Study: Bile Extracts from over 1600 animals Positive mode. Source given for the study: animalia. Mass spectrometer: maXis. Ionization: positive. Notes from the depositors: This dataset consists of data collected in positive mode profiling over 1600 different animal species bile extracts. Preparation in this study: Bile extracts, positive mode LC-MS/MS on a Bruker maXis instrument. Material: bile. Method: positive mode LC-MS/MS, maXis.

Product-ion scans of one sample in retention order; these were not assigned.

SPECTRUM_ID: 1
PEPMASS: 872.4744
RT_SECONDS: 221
Peak m/z | Relative
213.1530 | 8
228.1385 | 8
229.1131 | 8
299.2131 | 10
316.1593 | 15
327.1994 | 15
344.1448 | 100
345.1479 | 9
397.2069 | 9
412.2155 | 8
415.2206 | 8
416.2433 | 12
425.1976 | 8
429.2370 | 26
443.2108 | 51
444.2129 | 17
457.2275 | 19
458.2297 | 10
511.2669 | 10
528.2823 | 15
529.2693 | 10
556.2914 | 26
557.2437 | 9
642.3389 | 10
670.3462 | 21
671.3227 | 9
784.4138 | 12
872.4739 | 63
$$$$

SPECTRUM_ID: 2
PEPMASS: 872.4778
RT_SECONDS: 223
Peak m/z | Relative
185.1580 | 13
213.1640 | 14
214.1233 | 11
228.1360 | 14
299.1972 | 17
316.1523 | 13
328.1864 | 12
344.1436 | 100
345.1377 | 14
351.2114 | 11
416.2352 | 23
429.2376 | 31
430.2462 | 12
443.2115 | 64
457.2277 | 34
458.2299 | 13
500.2227 | 13
511.2640 | 12
528.3037 | 23
529.3027 | 13
556.3045 | 62
557.2527 | 14
557.2992 | 12
642.3278 | 14
670.3467 | 19
783.4393 | 18
784.4310 | 17
872.4807 | 58
$$$$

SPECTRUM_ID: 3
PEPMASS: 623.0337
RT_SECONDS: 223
Peak m/z | Relative
125.9950 | 5
269.9398 | 4
274.9329 | 4
287.9495 | 4
289.9471 | 7
290.9268 | 6
291.9367 | 4
309.9504 | 4
311.9447 | 4
329.9576 | 4
331.9554 | 15
333.9489 | 4
351.9590 | 10
353.9526 | 4
391.9748 | 4
393.9677 | 22
413.9785 | 18
415.9716 | 14
455.9879 | 22
457.9846 | 7
475.9925 | 24
477.9889 | 37
478.9857 | 6
540.0065 | 100
541.0124 | 12
558.0176 | 32
559.0210 | 4
623.0328 | 93
$$$$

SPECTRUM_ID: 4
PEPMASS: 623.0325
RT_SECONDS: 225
Peak m/z | Relative
269.9383 | 4
287.9498 | 5
289.9415 | 6
290.9270 | 5
291.9388 | 6
329.9584 | 4
331.9538 | 12
333.9500 | 4
351.9599 | 9
352.9424 | 5
353.9553 | 5
373.9669 | 3
393.9718 | 24
395.9654 | 5
413.9767 | 14
414.9721 | 3
415.9737 | 15
416.9615 | 4
455.9872 | 20
457.9788 | 6
475.9930 | 24
477.9894 | 36
478.9846 | 6
540.0077 | 100
541.0079 | 13
558.0181 | 35
559.0200 | 4
623.0331 | 87
$$$$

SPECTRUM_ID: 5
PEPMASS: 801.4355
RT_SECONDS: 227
Peak m/z | Relative
185.1637 | 9
201.1204 | 7
213.1560 | 10
214.1208 | 8
229.1185 | 19
231.0637 | 14
246.1460 | 10
298.1348 | 7
316.1480 | 16
344.1456 | 100
345.1519 | 18
345.2174 | 15
397.2078 | 8
398.1900 | 13
411.2177 | 9
415.2168 | 9
425.2012 | 9
429.2341 | 32
430.2416 | 8
443.2097 | 45
444.2144 | 14
457.2327 | 26
458.2348 | 8
500.2276 | 9
528.2557 | 11
528.3040 | 26
556.2900 | 21
801.4331 | 45
$$$$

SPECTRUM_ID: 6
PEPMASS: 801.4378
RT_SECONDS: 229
Peak m/z | Relative
185.1657 | 8
201.1229 | 10
213.1586 | 5
229.1149 | 15
231.0641 | 9
246.1443 | 10
316.1566 | 8
326.1298 | 5
328.1903 | 17
344.1453 | 100
345.1528 | 17
345.2092 | 16
383.1791 | 6
411.2277 | 6
412.2285 | 6
429.2300 | 24
443.2109 | 32
444.2152 | 16
457.2285 | 25
458.2482 | 8
511.2806 | 6
528.3018 | 19
529.2597 | 5
556.2499 | 7
556.3055 | 13
557.2957 | 8
585.3326 | 6
801.4329 | 23
$$$$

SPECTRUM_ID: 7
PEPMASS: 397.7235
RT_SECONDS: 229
Peak m/z | Relative
110.0717 | 32
111.0527 | 10
129.1012 | 12
130.0871 | 16
130.1038 | 9
156.0787 | 99
166.0612 | 13
173.1273 | 12
175.1227 | 27
184.0980 | 11
197.1581 | 13
199.0724 | 28
201.1275 | 49
207.1122 | 14
217.0870 | 9
229.1125 | 16
235.1195 | 70
253.0599 | 9
253.0940 | 16
253.1293 | 100
270.1517 | 9
298.1306 | 13
299.1629 | 9
308.1281 | 12
316.1394 | 11
366.2043 | 16
395.1837 | 10
395.2146 | 16
$$$$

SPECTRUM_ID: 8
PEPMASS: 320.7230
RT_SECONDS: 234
Peak m/z | Relative
100.0815 | 4
110.0777 | 6
114.0703 | 6
129.1025 | 16
130.0904 | 15
137.0972 | 5
143.0957 | 8
143.1196 | 41
147.1137 | 33
149.1256 | 7
156.0790 | 4
171.1136 | 7
178.1357 | 5
185.1645 | 10
199.1819 | 11
209.0958 | 5
209.1268 | 8
211.1350 | 5
213.1265 | 6
213.1612 | 6
221.1225 | 5
226.1554 | 20
227.1475 | 4
233.1297 | 5
235.1078 | 4
244.1657 | 100
245.1643 | 13
272.1667 | 5
$$$$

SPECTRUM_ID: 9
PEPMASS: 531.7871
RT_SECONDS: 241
Peak m/z | Relative
102.0555 | 6
116.0725 | 9
136.0752 | 37
137.0718 | 8
145.1063 | 6
159.0980 | 11
175.1200 | 17
185.1646 | 100
197.1358 | 6
213.0952 | 7
213.1261 | 10
213.1616 | 36
215.1418 | 9
245.1352 | 10
251.1628 | 6
253.1346 | 7
253.1963 | 10
261.1158 | 8
268.1252 | 7
269.1309 | 6
274.1036 | 6
284.1349 | 19
286.1435 | 9
344.1693 | 13
387.1965 | 12
397.3065 | 12
404.2221 | 16
415.3261 | 7
$$$$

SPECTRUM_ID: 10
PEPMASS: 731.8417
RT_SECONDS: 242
Peak m/z | Relative
120.0840 | 18
124.0398 | 9
156.0800 | 8
171.1097 | 10
185.0919 | 17
188.0357 | 14
201.1234 | 11
205.0651 | 76
206.0714 | 11
227.1029 | 8
231.1700 | 17
270.1844 | 8
280.1620 | 20
290.1577 | 10
298.1752 | 14
318.1461 | 63
319.1634 | 10
415.2539 | 100
416.2566 | 21
427.2379 | 9
437.2168 | 20
465.2256 | 14
481.2432 | 22
482.2438 | 9
562.3211 | 23
563.3271 | 16
597.3441 | 14
615.3483 | 13
$$$$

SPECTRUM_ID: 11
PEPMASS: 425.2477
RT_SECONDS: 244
Peak m/z | Relative
110.0769 | 19
119.0510 | 9
124.0940 | 7
129.1046 | 12
147.1132 | 7
148.0668 | 7
159.0930 | 8
167.0800 | 8
170.0613 | 7
175.1101 | 9
180.0765 | 9
194.1204 | 8
203.0763 | 8
207.1085 | 8
214.0610 | 7
214.1176 | 7
221.1030 | 11
229.0464 | 8
248.1541 | 15
251.1295 | 11
253.0819 | 10
274.1450 | 8
278.1362 | 7
303.0982 | 7
324.1409 | 8
382.2444 | 7
423.2322 | 15
425.2491 | 100
$$$$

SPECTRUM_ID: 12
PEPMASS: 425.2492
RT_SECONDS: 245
Peak m/z | Relative
105.0716 | 8
110.0698 | 5
133.1094 | 9
143.0848 | 6
147.1148 | 18
156.0762 | 5
159.0833 | 6
166.0620 | 5
175.1143 | 11
183.1176 | 8
184.0790 | 5
195.0879 | 6
199.1144 | 5
204.0732 | 5
207.1199 | 5
223.1526 | 9
229.1244 | 5
231.0997 | 4
235.1152 | 5
241.1600 | 9
262.1570 | 5
280.1487 | 6
283.1741 | 5
327.1856 | 7
345.1996 | 5
367.2152 | 5
423.2323 | 8
425.2519 | 100
$$$$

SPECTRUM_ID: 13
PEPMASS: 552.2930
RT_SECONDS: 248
Peak m/z | Relative
104.1079 | 22
184.0736 | 100
185.0764 | 7
229.1530 | 3
439.3150 | 3
534.2821 | 7
535.2833 | 2
550.6145 | 2
552.2914 | 13
$$$$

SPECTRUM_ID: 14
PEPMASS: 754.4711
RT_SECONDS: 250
Peak m/z | Relative
127.0922 | 6
155.0876 | 23
159.0823 | 8
187.0802 | 7
189.1106 | 5
197.1374 | 9
199.1801 | 19
215.1064 | 6
227.1432 | 10
227.1774 | 45
228.1852 | 6
229.1553 | 10
243.1309 | 18
249.1156 | 8
256.1389 | 6
261.1384 | 9
284.1254 | 50
285.1236 | 18
302.1257 | 14
319.1693 | 7
352.2061 | 5
377.2261 | 6
397.2115 | 15
415.1567 | 16
415.2183 | 100
416.2176 | 26
417.2061 | 8
528.3063 | 17
$$$$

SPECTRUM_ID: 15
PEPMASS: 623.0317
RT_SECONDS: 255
Peak m/z | Relative
204.9763 | 5
245.9345 | 4
248.9823 | 4
287.9474 | 5
289.9420 | 8
290.9259 | 4
291.9386 | 4
309.9504 | 4
331.9522 | 13
333.9463 | 6
349.9640 | 4
351.9594 | 12
353.9529 | 7
373.9617 | 5
393.9713 | 27
395.9640 | 4
413.9765 | 18
415.9719 | 17
455.9878 | 21
457.9842 | 9
475.9919 | 24
477.9886 | 44
478.9862 | 6
540.0060 | 99
541.0086 | 14
558.0184 | 37
559.0231 | 5
623.0331 | 100
$$$$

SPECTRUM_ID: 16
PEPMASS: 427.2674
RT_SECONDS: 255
Peak m/z | Relative
109.0565 | 6
110.0718 | 10
119.0784 | 5
131.0878 | 6
135.0995 | 6
135.1177 | 7
144.0653 | 5
147.0771 | 6
149.0888 | 5
156.0799 | 6
157.0790 | 6
159.0816 | 7
166.1261 | 5
173.1178 | 5
180.1338 | 5
183.1012 | 8
184.0767 | 6
189.1674 | 6
213.0677 | 5
217.1558 | 5
259.1379 | 5
263.0995 | 6
287.1580 | 5
301.1505 | 5
382.2657 | 6
424.2883 | 5
425.2391 | 15
427.2657 | 100
$$$$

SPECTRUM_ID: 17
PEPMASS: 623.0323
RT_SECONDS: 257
Peak m/z | Relative
269.9377 | 5
287.9498 | 4
289.9400 | 7
290.9267 | 4
291.9419 | 5
292.9251 | 4
311.9495 | 5
329.9597 | 5
331.9538 | 12
333.9497 | 5
351.9612 | 9
353.9549 | 4
373.9662 | 4
393.9702 | 24
395.9706 | 4
413.9774 | 14
415.9735 | 14
416.9595 | 4
455.9894 | 20
457.9828 | 5
475.9957 | 23
477.9898 | 40
478.9932 | 4
540.0054 | 100
541.0088 | 12
558.0165 | 30
559.0125 | 4
623.0330 | 97
$$$$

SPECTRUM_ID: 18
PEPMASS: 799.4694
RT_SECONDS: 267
Peak m/z | Relative
399.3239 | 17
400.3282 | 5
417.3343 | 100
418.3378 | 30
419.3420 | 5
435.3463 | 4
453.3556 | 2
497.2918 | 18
498.2958 | 6
$$$$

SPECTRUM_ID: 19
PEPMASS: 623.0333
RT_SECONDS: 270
Peak m/z | Relative
269.9359 | 4
287.9464 | 4
289.9442 | 6
290.9273 | 4
291.9388 | 4
329.9569 | 4
331.9540 | 11
333.9500 | 4
351.9604 | 9
353.9567 | 5
373.9642 | 4
393.9682 | 22
395.9676 | 4
413.9772 | 15
415.9731 | 13
455.9868 | 20
457.9830 | 6
475.9937 | 21
477.9873 | 37
478.9868 | 5
540.0057 | 100
541.0092 | 12
558.0165 | 34
559.0208 | 4
623.0311 | 95
$$$$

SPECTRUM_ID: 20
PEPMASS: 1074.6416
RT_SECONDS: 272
Peak m/z | Relative
399.3217 | 8
417.3352 | 100
418.3383 | 34
419.3426 | 7
435.3452 | 13
436.3526 | 5
453.3592 | 6
470.3828 | 18
475.3382 | 19
476.3452 | 5
497.2912 | 51
498.2952 | 16
499.2901 | 6
550.3379 | 19
551.3488 | 6
555.2950 | 12
887.7062 | 6
905.7118 | 10
906.7183 | 7
967.6603 | 12
968.6674 | 7
985.6714 | 35
986.6722 | 23
987.6761 | 9
1007.6461 | 17
1008.6542 | 9
1065.6252 | 14
1066.6322 | 8
$$$$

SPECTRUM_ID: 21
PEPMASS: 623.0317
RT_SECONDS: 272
Peak m/z | Relative
269.9371 | 5
287.9479 | 4
289.9431 | 8
290.9286 | 4
291.9396 | 5
311.9490 | 4
329.9574 | 4
331.9538 | 14
333.9499 | 4
349.9647 | 4
351.9608 | 8
353.9547 | 5
373.9633 | 5
393.9701 | 23
395.9693 | 4
413.9761 | 16
415.9700 | 14
416.9579 | 3
455.9889 | 21
457.9826 | 7
475.9930 | 24
477.9893 | 40
478.9893 | 6
540.0067 | 100
541.0095 | 11
558.0173 | 35
559.0209 | 4
623.0317 | 94
$$$$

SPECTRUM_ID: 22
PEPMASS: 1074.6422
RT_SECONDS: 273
Peak m/z | Relative
399.3233 | 8
417.3354 | 100
418.3386 | 32
419.3391 | 6
435.3465 | 11
453.3586 | 6
470.3814 | 15
471.3885 | 5
475.3372 | 22
476.3387 | 5
497.2926 | 54
498.2947 | 15
499.2974 | 6
550.3386 | 19
551.3426 | 5
555.2908 | 11
887.7023 | 5
905.7148 | 8
906.7086 | 5
967.6586 | 11
968.6602 | 8
985.6657 | 33
986.6705 | 22
987.6677 | 8
1007.6508 | 19
1008.6579 | 12
1065.6232 | 12
1066.6333 | 9
$$$$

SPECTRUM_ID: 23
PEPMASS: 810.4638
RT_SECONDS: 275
Peak m/z | Relative
399.3247 | 17
400.3282 | 5
417.3350 | 100
418.3386 | 29
419.3398 | 5
435.3441 | 8
453.3571 | 6
454.3593 | 3
457.3253 | 3
470.3826 | 15
471.3839 | 5
475.3391 | 55
476.3412 | 17
477.3469 | 2
497.2909 | 18
498.2964 | 6
550.3382 | 5
555.2953 | 8
$$$$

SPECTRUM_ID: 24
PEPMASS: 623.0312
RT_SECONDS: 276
Peak m/z | Relative
125.9931 | 4
269.9365 | 5
287.9489 | 4
289.9440 | 8
290.9264 | 4
291.9383 | 4
311.9474 | 4
329.9569 | 4
331.9536 | 13
333.9483 | 5
351.9603 | 10
353.9540 | 5
373.9628 | 4
393.9700 | 23
395.9634 | 5
413.9762 | 14
415.9717 | 14
455.9867 | 18
457.9838 | 7
475.9942 | 25
477.9890 | 40
478.9861 | 4
540.0060 | 100
541.0093 | 13
558.0171 | 34
623.0312 | 95
$$$$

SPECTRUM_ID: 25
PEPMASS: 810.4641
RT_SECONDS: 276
Peak m/z | Relative
399.3245 | 13
400.3250 | 3
417.3347 | 100
418.3385 | 31
419.3451 | 5
435.3440 | 9
436.3493 | 3
453.3578 | 7
457.3268 | 3
470.3820 | 14
471.3835 | 4
475.3377 | 58
476.3403 | 18
477.3446 | 3
497.2921 | 17
498.2954 | 6
499.2930 | 2
550.3413 | 4
555.2958 | 7
556.2971 | 3
$$$$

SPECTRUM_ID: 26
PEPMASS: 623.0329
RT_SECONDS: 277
Peak m/z | Relative
269.9364 | 5
287.9481 | 4
289.9417 | 7
290.9281 | 5
291.9380 | 4
311.9469 | 4
329.9562 | 4
331.9543 | 11
333.9475 | 4
351.9599 | 9
353.9540 | 4
373.9668 | 4
393.9694 | 23
395.9667 | 4
413.9770 | 14
415.9716 | 14
455.9867 | 18
457.9818 | 7
475.9933 | 22
477.9883 | 41
478.9888 | 6
540.0060 | 100
541.0095 | 13
558.0177 | 35
559.0200 | 4
623.0312 | 99
$$$$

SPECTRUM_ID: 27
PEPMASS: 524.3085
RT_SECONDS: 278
Peak m/z | Relative
95.0813 | 6
102.0555 | 14
121.1040 | 7
133.0985 | 7
145.1053 | 7
159.1201 | 17
161.1250 | 13
185.1289 | 7
197.1269 | 7
211.1550 | 9
213.1609 | 8
227.1816 | 9
231.1738 | 7
253.2009 | 7
271.2077 | 7
291.2344 | 15
363.3018 | 10
365.3261 | 8
367.2950 | 13
368.3019 | 8
399.3252 | 56
400.2792 | 8
400.3299 | 17
417.3353 | 100
418.3319 | 29
461.2634 | 7
522.3807 | 20
522.5954 | 21
$$$$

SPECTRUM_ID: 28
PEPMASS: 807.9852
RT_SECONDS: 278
Peak m/z | Relative
399.3251 | 15
400.3311 | 5
417.3347 | 100
418.3366 | 29
419.3362 | 5
435.3432 | 10
453.3555 | 8
457.3293 | 4
470.3803 | 16
471.3885 | 4
475.3382 | 51
476.3413 | 12
479.2820 | 3
497.2892 | 18
498.2979 | 6
550.3412 | 5
555.2902 | 6
$$$$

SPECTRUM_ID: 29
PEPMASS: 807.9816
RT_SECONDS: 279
Peak m/z | Relative
381.3126 | 2
399.3251 | 19
400.3301 | 6
413.3415 | 8
414.3456 | 4
417.3342 | 100
418.3386 | 28
419.3393 | 5
429.3331 | 2
431.3495 | 6
432.3543 | 2
435.3397 | 6
436.3420 | 2
453.3560 | 4
457.3225 | 3
470.3842 | 8
471.3847 | 3
475.3382 | 31
476.3384 | 10
479.2812 | 4
493.2971 | 6
494.3025 | 2
497.2901 | 26
498.2952 | 7
499.2965 | 3
550.3364 | 3
555.2941 | 4
$$$$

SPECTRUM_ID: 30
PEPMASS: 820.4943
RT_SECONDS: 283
Peak m/z | Relative
141.1290 | 2
253.1949 | 2
271.2057 | 3
377.3188 | 5
395.3299 | 34
396.3328 | 10
413.3395 | 67
414.3437 | 22
415.3453 | 3
431.3505 | 53
432.3547 | 16
433.3594 | 2
475.2870 | 9
476.2936 | 3
493.2967 | 21
494.3006 | 7
495.2968 | 2
511.3073 | 100
512.3107 | 30
513.3095 | 8
529.3186 | 2
$$$$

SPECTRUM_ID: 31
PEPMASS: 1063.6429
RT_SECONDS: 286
Peak m/z | Relative
253.1951 | 3
271.2093 | 3
365.3222 | 3
377.3178 | 5
383.3306 | 21
384.3331 | 6
395.3292 | 32
396.3327 | 10
401.3406 | 24
402.3419 | 7
413.3392 | 73
414.3425 | 25
415.3443 | 4
431.3508 | 34
432.3546 | 11
459.3436 | 4
463.2867 | 22
464.2880 | 7
475.2874 | 7
479.2807 | 6
481.2966 | 100
482.2983 | 30
483.2974 | 11
493.2986 | 15
494.2994 | 5
511.3073 | 53
512.3107 | 16
513.3101 | 5
$$$$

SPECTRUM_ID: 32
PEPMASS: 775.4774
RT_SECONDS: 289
Peak m/z | Relative
365.3197 | 5
383.3288 | 36
384.3325 | 11
401.3399 | 20
402.3433 | 6
463.2864 | 23
464.2903 | 8
465.2895 | 2
481.2962 | 100
482.3000 | 32
483.2982 | 10
$$$$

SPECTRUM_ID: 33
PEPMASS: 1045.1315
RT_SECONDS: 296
Peak m/z | Relative
383.3290 | 29
384.3321 | 8
401.3412 | 22
402.3459 | 7
413.3449 | 4
417.3365 | 7
441.3349 | 6
454.3900 | 7
459.3443 | 13
460.3513 | 6
463.2886 | 9
464.2874 | 3
481.2964 | 100
482.3011 | 28
483.2970 | 8
497.2929 | 3
511.3102 | 4
534.3470 | 9
539.3000 | 30
540.3065 | 10
541.3026 | 4
917.6461 | 3
935.6660 | 5
953.6791 | 5
957.6530 | 5
958.6244 | 3
975.6581 | 9
976.6753 | 4
$$$$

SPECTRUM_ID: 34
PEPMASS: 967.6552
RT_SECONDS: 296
Peak m/z | Relative
125.0970 | 7
211.1498 | 3
251.1792 | 4
253.1927 | 9
254.1979 | 3
255.2113 | 8
269.1903 | 4
271.2056 | 17
272.2102 | 4
289.2164 | 4
297.2193 | 6
361.2881 | 18
362.2901 | 4
379.2975 | 79
380.3000 | 25
381.3037 | 3
383.3362 | 3
397.3090 | 100
398.3125 | 27
399.3184 | 5
401.3393 | 6
415.3202 | 55
416.3247 | 16
433.3299 | 6
463.2886 | 8
464.2942 | 4
481.2979 | 24
482.3039 | 9
$$$$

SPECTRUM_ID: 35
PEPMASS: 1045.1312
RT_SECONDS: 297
Peak m/z | Relative
383.3296 | 32
384.3311 | 9
401.3403 | 23
402.3424 | 8
413.3340 | 3
417.3372 | 7
441.3336 | 5
454.3897 | 5
459.3452 | 16
460.3470 | 6
463.2885 | 10
481.2972 | 100
482.3002 | 30
483.2959 | 9
497.2912 | 3
534.3469 | 8
539.2998 | 28
540.3016 | 9
541.3034 | 3
917.6598 | 3
935.6669 | 5
936.6722 | 3
953.6675 | 5
957.6506 | 6
958.6588 | 4
975.6633 | 11
976.6650 | 5
977.6564 | 3
$$$$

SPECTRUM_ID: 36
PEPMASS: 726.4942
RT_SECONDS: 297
Peak m/z | Relative
145.0983 | 7
188.1396 | 6
209.1910 | 6
211.1377 | 9
213.1512 | 7
241.1882 | 8
255.2047 | 11
257.2356 | 6
271.1754 | 6
271.2159 | 7
365.3301 | 17
383.3279 | 66
383.4034 | 6
384.3326 | 24
385.3490 | 10
401.3405 | 26
402.3059 | 5
402.3475 | 11
463.2368 | 16
463.2847 | 55
464.2937 | 12
481.2403 | 21
481.3007 | 100
482.2285 | 7
482.2997 | 35
483.1632 | 7
483.3011 | 10
505.2563 | 9
$$$$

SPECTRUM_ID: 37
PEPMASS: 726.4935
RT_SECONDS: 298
Peak m/z | Relative
95.0898 | 5
159.1223 | 6
163.1355 | 6
164.1488 | 6
171.1174 | 6
173.1263 | 6
192.9142 | 6
211.1505 | 9
217.1959 | 7
257.2311 | 14
273.2217 | 6
327.2589 | 6
343.1840 | 6
355.1736 | 8
365.3174 | 16
366.3157 | 6
372.2821 | 6
373.2701 | 8
381.2072 | 6
383.3276 | 100
384.3122 | 17
384.3413 | 41
401.3378 | 20
463.2808 | 56
464.2816 | 8
481.2990 | 87
482.2962 | 40
483.2666 | 10
$$$$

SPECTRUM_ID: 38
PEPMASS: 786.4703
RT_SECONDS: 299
Peak m/z | Relative
365.3152 | 5
383.3304 | 33
384.3327 | 7
401.3391 | 28
402.3404 | 10
403.3336 | 2
413.3434 | 3
417.3344 | 7
418.3360 | 2
441.3334 | 24
442.3355 | 5
454.3864 | 9
459.3411 | 82
460.3481 | 27
461.3567 | 5
463.2879 | 27
464.2904 | 7
465.2848 | 4
481.1642 | 2
481.2049 | 6
481.2955 | 100
482.2995 | 26
483.3001 | 12
484.2933 | 2
534.3459 | 3
539.3040 | 21
540.2949 | 9
541.3124 | 3
$$$$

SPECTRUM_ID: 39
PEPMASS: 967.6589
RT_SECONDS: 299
Peak m/z | Relative
125.0997 | 4
231.1731 | 5
253.1917 | 9
255.1849 | 5
269.1875 | 7
271.2037 | 22
273.2051 | 4
297.2193 | 7
325.2567 | 5
343.2634 | 6
361.2556 | 5
361.2898 | 7
379.2973 | 59
380.3006 | 17
381.2959 | 4
383.3351 | 7
397.3069 | 100
398.3106 | 22
399.3210 | 15
400.3337 | 4
401.3359 | 8
415.3167 | 50
416.2915 | 9
433.3274 | 9
451.3274 | 5
463.2862 | 9
481.3028 | 37
482.2973 | 5
$$$$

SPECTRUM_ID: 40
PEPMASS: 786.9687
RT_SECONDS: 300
Peak m/z | Relative
365.3215 | 4
383.3300 | 25
384.3304 | 8
401.3362 | 28
402.3424 | 11
413.3465 | 2
417.3393 | 8
418.3318 | 2
441.3298 | 18
442.3366 | 5
454.3873 | 7
459.3427 | 100
460.3452 | 27
461.3477 | 3
463.2852 | 21
464.2931 | 6
465.2891 | 2
481.2984 | 90
482.3012 | 35
483.2978 | 11
484.3002 | 3
539.3027 | 20
540.3080 | 8
541.3063 | 3
$$$$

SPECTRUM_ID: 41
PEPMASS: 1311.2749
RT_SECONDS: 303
Peak m/z | Relative
383.3292 | 13
384.3370 | 6
401.3400 | 19
402.3426 | 4
441.3325 | 4
459.3387 | 6
463.2816 | 4
464.2917 | 5
481.2979 | 100
482.3019 | 32
483.2991 | 8
539.3049 | 12
540.3084 | 6
935.6595 | 5
953.6465 | 5
953.6866 | 7
957.6522 | 4
973.6134 | 4
975.6544 | 7
976.6517 | 7
991.6071 | 4
1033.6349 | 6
1034.6403 | 5
1055.6198 | 11
1056.6212 | 5
1071.5853 | 29
1072.5896 | 20
1073.5891 | 10
$$$$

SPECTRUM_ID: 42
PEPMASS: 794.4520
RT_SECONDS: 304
Peak m/z | Relative
215.1823 | 6
255.1802 | 5
271.1919 | 5
365.3043 | 7
369.2155 | 4
383.3329 | 40
384.3348 | 8
401.3340 | 25
402.3499 | 9
441.3324 | 14
459.3471 | 48
460.3513 | 23
463.2870 | 60
464.2899 | 17
465.2901 | 9
475.2636 | 5
481.1918 | 7
481.2971 | 100
482.3052 | 28
483.2915 | 17
493.2929 | 7
511.3089 | 7
512.3128 | 5
539.3083 | 20
555.2661 | 6
573.2761 | 15
574.2714 | 7
575.2655 | 5
$$$$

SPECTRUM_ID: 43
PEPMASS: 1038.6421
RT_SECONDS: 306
Peak m/z | Relative
365.3182 | 3
366.3232 | 2
383.3289 | 20
384.3327 | 13
385.3369 | 3
401.3397 | 32
402.3433 | 23
403.3452 | 5
463.2865 | 27
464.2900 | 21
465.2884 | 10
466.2892 | 3
481.2964 | 100
482.3000 | 83
483.2975 | 36
484.2999 | 8
$$$$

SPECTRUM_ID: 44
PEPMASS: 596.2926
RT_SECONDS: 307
Peak m/z | Relative
172.1248 | 2
365.3243 | 2
537.2619 | 3
555.2122 | 2
555.2646 | 18
556.2673 | 6
573.0761 | 3
573.1198 | 3
573.1621 | 5
573.2775 | 100
574.2792 | 32
575.2560 | 8
577.2659 | 2
591.2946 | 9
592.3040 | 3
596.2872 | 6
$$$$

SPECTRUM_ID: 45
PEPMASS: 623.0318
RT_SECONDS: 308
Peak m/z | Relative
269.9371 | 5
287.9477 | 4
289.9441 | 7
290.9288 | 6
291.9396 | 4
329.9555 | 4
331.9538 | 13
333.9494 | 4
349.9666 | 4
351.9593 | 9
352.9437 | 3
353.9571 | 5
373.9621 | 5
393.9700 | 21
395.9681 | 5
413.9775 | 13
415.9722 | 13
455.9871 | 21
457.9812 | 6
475.9932 | 25
477.9877 | 37
478.9821 | 5
540.0060 | 100
541.0091 | 12
558.0173 | 31
559.0200 | 4
623.0320 | 91
$$$$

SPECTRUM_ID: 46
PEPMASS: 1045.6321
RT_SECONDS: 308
Peak m/z | Relative
383.3302 | 19
384.3342 | 7
395.3271 | 3
401.3402 | 23
402.3432 | 7
413.3409 | 13
414.3446 | 3
417.3369 | 5
441.3319 | 3
454.3863 | 4
459.3437 | 12
460.3467 | 3
463.2879 | 8
464.2897 | 3
475.2838 | 6
481.2971 | 100
482.3000 | 29
483.2993 | 8
493.2966 | 43
494.3012 | 13
495.3062 | 11
534.3446 | 6
539.3011 | 16
540.3027 | 5
935.6695 | 3
957.6516 | 3
975.6629 | 5
976.6564 | 3
$$$$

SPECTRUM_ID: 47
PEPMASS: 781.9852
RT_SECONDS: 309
Peak m/z | Relative
255.2141 | 3
271.2082 | 3
273.2116 | 2
355.1901 | 4
383.3300 | 18
384.3356 | 8
401.3399 | 30
402.3403 | 12
413.3408 | 6
417.3354 | 10
418.3428 | 4
441.3292 | 5
454.3861 | 5
459.3408 | 19
460.3483 | 3
463.2850 | 25
464.2922 | 8
475.2826 | 7
481.2955 | 100
482.3004 | 30
483.2980 | 11
484.3026 | 5
493.2968 | 22
494.3049 | 8
495.3101 | 6
497.2899 | 3
534.3475 | 2
539.3026 | 5
$$$$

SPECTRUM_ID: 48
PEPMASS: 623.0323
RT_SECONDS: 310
Peak m/z | Relative
125.9943 | 4
204.9738 | 4
269.9376 | 4
287.9483 | 4
289.9447 | 7
290.9275 | 5
291.9402 | 4
309.9542 | 4
311.9490 | 4
329.9586 | 5
331.9539 | 14
333.9494 | 4
351.9571 | 9
353.9537 | 6
393.9693 | 24
395.9701 | 5
413.9763 | 16
415.9718 | 15
455.9871 | 21
457.9820 | 7
475.9928 | 25
477.9884 | 39
478.9894 | 6
540.0054 | 100
541.0107 | 12
558.0162 | 36
559.0154 | 5
623.0317 | 96
$$$$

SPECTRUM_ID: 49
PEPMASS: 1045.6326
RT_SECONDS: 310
Peak m/z | Relative
383.3315 | 19
384.3314 | 5
395.3283 | 5
401.3378 | 20
402.3436 | 6
413.3409 | 16
414.3448 | 4
417.3353 | 3
441.3358 | 3
454.3913 | 4
459.3410 | 8
463.2871 | 9
475.2869 | 6
481.2966 | 100
482.3010 | 31
483.2977 | 9
493.2975 | 53
494.3011 | 17
495.3066 | 11
496.3114 | 2
499.3059 | 3
534.3428 | 5
539.3018 | 15
540.3068 | 4
953.6710 | 3
965.6748 | 3
975.6595 | 5
976.6669 | 3
$$$$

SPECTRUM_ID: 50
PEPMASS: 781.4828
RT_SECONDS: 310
Peak m/z | Relative
253.1985 | 4
271.2054 | 4
355.1941 | 3
365.3154 | 4
383.3283 | 19
384.2957 | 3
384.3347 | 5
395.3174 | 3
401.3404 | 27
402.3434 | 10
413.3403 | 10
415.3502 | 3
417.3304 | 10
418.3365 | 3
454.3900 | 6
459.3417 | 6
463.2893 | 29
464.2892 | 9
465.2946 | 4
475.2928 | 7
476.2937 | 3
481.2950 | 100
482.2992 | 38
483.2970 | 15
484.3001 | 5
493.2938 | 25
494.3015 | 9
495.3128 | 9
$$$$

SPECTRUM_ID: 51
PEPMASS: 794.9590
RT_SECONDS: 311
Peak m/z | Relative
355.1937 | 5
365.3221 | 12
383.3332 | 39
384.3394 | 10
401.3387 | 28
402.3441 | 7
441.2948 | 6
441.3304 | 11
442.3342 | 11
459.3435 | 99
460.3377 | 24
463.2335 | 10
463.2872 | 35
464.2421 | 6
464.2930 | 11
465.2895 | 5
475.3240 | 6
476.3409 | 5
481.3030 | 100
482.2993 | 31
483.2984 | 11
484.3124 | 6
493.2917 | 11
494.2883 | 7
539.3027 | 30
540.3048 | 5
555.2614 | 6
573.2816 | 16
$$$$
